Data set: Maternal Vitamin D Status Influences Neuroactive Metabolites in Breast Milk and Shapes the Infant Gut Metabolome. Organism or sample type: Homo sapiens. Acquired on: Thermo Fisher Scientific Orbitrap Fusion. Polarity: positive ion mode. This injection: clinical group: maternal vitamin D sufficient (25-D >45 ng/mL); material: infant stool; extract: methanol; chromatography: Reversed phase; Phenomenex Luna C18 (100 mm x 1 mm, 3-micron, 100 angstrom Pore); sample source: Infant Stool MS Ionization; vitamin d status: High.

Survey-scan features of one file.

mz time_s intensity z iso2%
195.6009 660 1.9e4 - -
307.1438 661 1.9e4 2 -
371.3366 662 2.1e4 - -
346.1972 662 3.9e4 - -
204.1142 662 3.4e4 - -
286.2012 663 1.8e4 - -
235.5965 664 1.1e5 2 -
341.1376 664 4.4e4 1 -
275.1390 664 2.1e4 - -
278.6513 665 1.3e5 2 -
256.1224 665 1.8e4 - -
327.0216 665 6.4e4 1 11
302.0991 666 6.0e4 1 11
291.1702 666 5.1e4 - -
397.1901 666 4.5e4 - -
284.1427 666 4.3e4 - -
300.1540 666 2.0e4 - -
224.6354 666 1.9e4 - -
288.6597 667 7.4e4 - -
340.1754 667 2.6e4 - -
293.6565 667 4.3e4 2 -
289.1561 667 2.5e4 - -
309.1495 668 8.8e4 2 -
371.3006 668 4.7e4 1 -
390.1148 668 2.1e4 - -
303.0831 668 2.0e4 - -
182.0812 668 5.7e4 1 -
414.1327 669 3.7e4 1 -
285.6227 669 2.8e4 - -
615.2947 669 2.8e4 1 -
288.6544 669 7.1e4 - -
224.0917 669 6.3e4 1 -
305.1571 669 6.1e4 - -
142.0862 670 6.0e4 - -
299.6503 670 3.5e4 - -
203.6499 670 2.7e4 - -
487.2004 671 9.9e4 1 -
245.1020 671 1.9e4 - -
221.5752 671 4.1e4 2 -
295.1288 672 6.1e4 1 -
295.1149 672 4.6e4 1 -
188.0706 673 2.2e4 - -
247.1440 673 1.4e5 1 -
217.0972 674 2.4e4 - -
317.1568 676 1.0e5 2 -
448.1897 676 6.3e4 - -
503.1623 676 5.3e4 1 -
224.1338 677 7.2e4 - -
592.2605 677 2.6e4 - -
343.0958 677 3.0e4 1 -
192.0689 678 5.5e4 - -
279.6591 678 1.0e5 2 -
282.0972 678 5.6e4 1 -
238.1368 678 2.1e4 - -
396.1675 679 4.2e4 2 -
342.2122 679 3.6e4 1 -
319.1651 679 1.9e4 - -
373.2695 680 2.7e4 - -
367.1964 681 3.3e4 - -
416.2025 681 2.9e4 - -
218.1023 681 2.9e4 - -
297.1543 681 2.2e4 - -
286.6669 681 4.6e4 2 -
273.1444 681 3.3e4 - -
371.3007 682 5.0e4 - -
279.1703 682 3.0e4 - -
533.1728 682 4.3e4 - -
412.2539 682 3.3e4 - -
176.9719 683 6.0e4 - -
371.1922 683 3.9e4 - -
393.1515 685 1.2e5 - -
298.2223 685 6.5e4 - -
302.1498 686 7.3e4 - -
253.1645 686 5.7e4 1 -
460.1202 686 2.7e4 - -
579.3214 686 2.2e4 1 -
394.1549 686 2.1e4 - -
293.1408 686 1.9e4 - -
343.1434 687 3.6e4 - -
291.1703 687 3.0e4 - -
633.3054 687 2.7e4 - -
171.9930 687 2.3e4 - -
139.0866 687 2.2e4 - -
250.0743 687 5.5e4 - -
236.9386 687 3.9e4 - -
306.6644 687 1.3e5 2 -
129.0546 687 9.9e4 - -
115.9641 687 8.0e4 - -
371.3286 687 7.8e4 - -
292.1567 687 2.8e4 - -
349.1832 688 7.8e4 1 -
146.9613 688 4.0e4 - -
130.9665 688 3.1e4 - -
316.1517 688 2.7e4 - -
386.2522 688 2.6e4 - -
303.1703 689 8.8e4 1 -
371.3284 689 7.4e4 - -
331.1434 689 6.2e4 - -
379.8587 689 2.5e4 3 -
244.1041 690 1.0e5 - -
129.0546 690 1.0e5 - -
183.1128 690 3.5e4 - -
333.6224 690 2.1e4 - -
172.9563 690 4.8e4 - -
244.6058 691 3.3e4 - -
258.0755 691 2.7e4 - -
278.9824 692 3.7e4 - -
142.0862 693 4.0e4 - -
261.1233 693 3.1e4 - -
328.1601 693 2.7e4 - -
148.9770 693 2.6e4 - -
285.6591 693 1.3e5 2 -
114.9715 693 4.4e4 - -
158.0029 693 4.1e4 - -
400.6952 693 3.6e4 - -
587.3390 693 3.0e4 - -
315.1413 693 2.4e4 2 -
452.2249 693 2.1e4 2 -
615.8387 696 4.4e4 2 -
220.0829 696 2.9e4 - -
623.3473 696 1.9e4 - -
381.1589 697 2.7e4 - -
428.2487 697 8.1e4 - -
487.2004 698 3.0e4 - -
386.2383 699 4.9e4 1 -
316.1517 699 2.3e4 - -
411.2222 699 1.1e5 1 -
358.2072 699 3.9e4 - -
317.1706 699 3.7e4 - -
433.2041 699 3.0e4 - -
341.1806 700 3.8e4 - -
287.5652 700 2.4e4 2 -
229.0032 701 2.7e4 - -
223.1540 701 2.5e4 - -
105.0006 702 1.8e4 - -
371.3007 702 4.3e4 1 -
615.2948 704 5.4e4 1 -
433.2363 704 2.9e4 1 -
287.0807 704 2.2e4 - -
342.2486 704 6.4e4 1 -
465.2526 704 4.4e4 1 -
298.2224 704 1.8e4 - -
393.2093 705 7.4e4 1 -
297.1907 705 5.8e4 1 -
233.1301 705 3.2e4 2 -
347.1237 706 7.0e4 - -
473.2483 706 3.3e4 - -
360.2130 706 3.3e4 - -
316.1516 706 2.8e4 - -
259.6252 706 2.6e4 2 -
294.5731 707 2.6e4 2 -
325.1394 707 2.2e4 - -
371.3305 708 4.9e4 - -
121.0648 708 3.0e4 - -
340.1325 708 1.4e5 1 5
342.0689 708 3.3e4 - -
316.1513 709 3.7e4 - -
190.1074 709 2.1e4 - -
355.1599 709 2.0e4 - -
371.3005 710 3.4e4 - -
372.1863 710 3.1e4 - -
646.2892 711 8.4e4 1 -
605.3369 711 2.3e4 - -
371.3324 711 5.1e4 - -
384.1585 711 3.4e4 - -
371.3385 711 2.0e4 - -
477.2301 711 5.1e4 1 -
374.1014 711 3.0e4 - -
206.0448 711 2.6e4 - -
284.1605 711 2.1e4 - -
479.2019 712 8.2e4 1 -
622.3632 712 2.2e4 - -
400.9973 712 2.0e4 - -
327.0869 713 1.4e5 - -
501.3094 713 6.2e4 1 -
287.1601 713 3.9e4 1 -
473.1848 713 2.4e4 - -
317.1706 713 3.1e4 - -
430.2643 713 2.6e4 - -
222.0761 715 5.9e4 1 -
385.2066 715 3.6e4 1 -
402.2332 715 3.5e4 - -
289.1547 715 2.0e4 - -
328.0903 715 1.8e4 - -
445.2352 716 3.3e4 2 -
397.1753 716 7.7e4 2 -
301.1547 716 4.9e4 1 -
631.2897 716 4.5e4 1 -
305.1495 716 2.4e4 - -
343.0818 718 2.8e4 - -
358.0525 718 2.2e4 - -
437.2353 718 8.3e4 1 -
346.2124 718 1.9e4 2 -
444.2275 719 2.4e4 2 -
358.2435 719 4.2e4 1 -
341.2169 720 5.8e4 1 -
386.2747 720 4.9e4 - -
301.6105 720 3.2e4 2 -
286.0856 720 2.8e4 - -
649.3629 721 3.9e4 - -
